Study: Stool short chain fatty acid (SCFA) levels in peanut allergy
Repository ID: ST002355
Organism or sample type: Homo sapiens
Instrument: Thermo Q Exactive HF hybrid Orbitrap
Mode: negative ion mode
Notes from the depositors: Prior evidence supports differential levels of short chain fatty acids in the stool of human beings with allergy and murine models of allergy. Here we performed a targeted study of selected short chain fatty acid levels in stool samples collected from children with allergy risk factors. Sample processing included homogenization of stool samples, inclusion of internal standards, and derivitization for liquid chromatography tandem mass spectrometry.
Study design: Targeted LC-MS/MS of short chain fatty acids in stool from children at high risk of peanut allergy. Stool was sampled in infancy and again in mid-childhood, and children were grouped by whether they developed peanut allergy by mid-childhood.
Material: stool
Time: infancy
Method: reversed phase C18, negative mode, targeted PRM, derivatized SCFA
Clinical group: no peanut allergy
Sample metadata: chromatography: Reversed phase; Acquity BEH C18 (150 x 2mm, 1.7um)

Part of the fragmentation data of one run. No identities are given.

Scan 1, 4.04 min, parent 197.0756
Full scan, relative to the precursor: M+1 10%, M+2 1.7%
122.0236 118
137.0349 198
150.0183 43
150.0738 26
153.0519 246
153.0638 76
154.0693 143
178.0251 92
178.0583 29
179.9641 25
197.0757 999

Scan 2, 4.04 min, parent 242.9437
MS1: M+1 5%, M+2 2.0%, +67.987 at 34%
118.9650 47
146.9603 663
174.9555 999
177.0738 23
223.9661 21

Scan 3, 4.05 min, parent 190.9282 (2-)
58.9578 79
87.9242 50
102.9477 999
146.9378 314

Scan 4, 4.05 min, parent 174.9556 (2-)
116.9277 32
118.9653 201
146.9603 999
174.9556 107

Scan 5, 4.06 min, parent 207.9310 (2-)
51.4450 22
61.9871 63
65.1264 21
87.9242 802
88.9320 82
90.9476 24
101.9396 39
103.9192 999
104.9270 139
105.9350 91
106.9425 65
118.9427 71
123.9452 109
129.9590 21
137.0343 29
145.9297 57
152.0452 31
162.9331 30
162.9850 22
163.9276 32
165.0663 31
179.9359 218

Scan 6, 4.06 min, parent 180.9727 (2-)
92.9189 227
92.9927 305
112.9846 364
136.9090 164
136.9827 999
180.9731 237

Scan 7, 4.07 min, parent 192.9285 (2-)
89.9245 57
90.9324 999
102.9325 373
105.9197 35
106.9275 27
130.9388 66
146.9225 293

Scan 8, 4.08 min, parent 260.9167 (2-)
62.2258 33
89.9922 31
90.9325 863
102.9324 447
146.0833 31
146.9226 999
148.9380 69
192.9287 188
257.0697 31

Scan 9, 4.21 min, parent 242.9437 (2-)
118.9655 53
146.9603 646
174.9554 999

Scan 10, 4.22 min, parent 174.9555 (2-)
118.9652 200
146.9603 999
174.9555 104

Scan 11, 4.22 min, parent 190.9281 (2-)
58.9578 65
87.9242 45
102.9477 999
146.9377 293
162.8928 26

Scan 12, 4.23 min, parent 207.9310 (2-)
57.5232 27
61.9874 34
64.0931 23
74.9531 26
87.9242 865
88.9319 110
101.9400 37
103.9192 999
104.9268 136
105.9348 79
106.9428 80
118.9429 76
123.9459 125
137.0343 30
145.9295 62
179.9356 272

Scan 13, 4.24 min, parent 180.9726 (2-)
57.0968 26
83.0241 103
92.9188 46
92.9927 290
112.9846 751
136.9088 34
136.9827 999
152.9167 27
180.9729 235

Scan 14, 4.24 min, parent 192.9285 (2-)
78.4300 20
89.9247 51
90.9325 999
102.9325 360
105.9197 48
106.9277 32
130.9389 69
146.9226 255

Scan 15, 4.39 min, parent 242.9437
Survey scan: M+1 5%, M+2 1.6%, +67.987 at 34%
118.9649 41
146.9603 604
174.9555 999

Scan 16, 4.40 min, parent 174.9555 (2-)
118.9653 204
146.9603 999
174.9555 100

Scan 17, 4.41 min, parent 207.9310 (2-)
87.9242 822
88.9318 86
95.1770 22
103.9192 999
104.9274 118
105.9346 95
106.9425 93
113.4818 22
118.9422 57
123.9455 120
125.5665 22
145.9291 49
154.1046 24
165.0181 24
179.9357 267
190.0230 24
201.2133 32

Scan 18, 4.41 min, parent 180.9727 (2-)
57.0965 23
83.0240 139
92.9186 57
92.9927 369
112.9847 756
136.9088 30
136.9828 999
152.9162 34
180.9732 216

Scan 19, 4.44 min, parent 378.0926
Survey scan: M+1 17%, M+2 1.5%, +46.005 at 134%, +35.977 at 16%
152.0456 182
310.1050 999

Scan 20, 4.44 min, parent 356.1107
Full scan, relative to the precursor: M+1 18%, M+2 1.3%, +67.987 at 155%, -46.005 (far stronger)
75.7361 309
85.4226 286
86.6717 300
149.8092 327
178.2491 325
204.2647 293
219.6009 486
235.4672 354
310.1054 999

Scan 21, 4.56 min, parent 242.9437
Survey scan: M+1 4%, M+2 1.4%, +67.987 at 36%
118.9657 50
146.9603 649
174.9555 999

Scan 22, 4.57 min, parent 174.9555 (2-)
118.9653 193
146.9604 999
174.9557 99

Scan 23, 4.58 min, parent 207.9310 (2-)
50.1202 23
53.8346 23
61.0764 22
63.7525 20
82.0505 23
87.9242 777
88.9319 85
90.5399 22
90.9476 37
103.9192 999
104.9270 138
105.1497 23
105.9347 93
106.9423 94
118.9425 59
123.9456 154
145.9297 57
150.5508 22
179.9355 243
192.5745 25

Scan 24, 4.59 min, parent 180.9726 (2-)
57.0966 23
83.0240 140
92.9185 49
92.9926 351
112.9846 790
136.9083 31
136.9827 999
152.9166 28
180.9727 227

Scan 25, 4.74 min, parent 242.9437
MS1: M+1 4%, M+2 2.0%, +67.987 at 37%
118.9652 59
146.9604 728
174.9555 999

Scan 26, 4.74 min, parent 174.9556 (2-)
118.9653 200
146.9603 999
174.9557 101

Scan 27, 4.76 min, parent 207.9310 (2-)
52.2118 25
61.9873 27
69.8088 29
87.9242 827
88.9319 75
90.9477 34
97.0998 24
103.9192 999
104.2325 24
104.9268 110
105.9348 108
106.9425 79
111.1947 24
117.9346 29
118.9427 77
123.9458 167
145.9299 47
162.9330 29
178.8229 29
179.9358 251
189.8398 25
197.0657 24

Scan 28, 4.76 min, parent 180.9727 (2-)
83.0240 163
89.0453 24
92.9190 47
92.9927 354
112.9215 26
112.9846 782
136.9089 23
136.9827 999
180.9730 221

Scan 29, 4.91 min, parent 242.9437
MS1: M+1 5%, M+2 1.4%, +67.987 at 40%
118.9651 53
146.9604 686
174.9555 999

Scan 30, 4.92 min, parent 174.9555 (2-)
118.9653 191
146.9603 999
174.9553 96
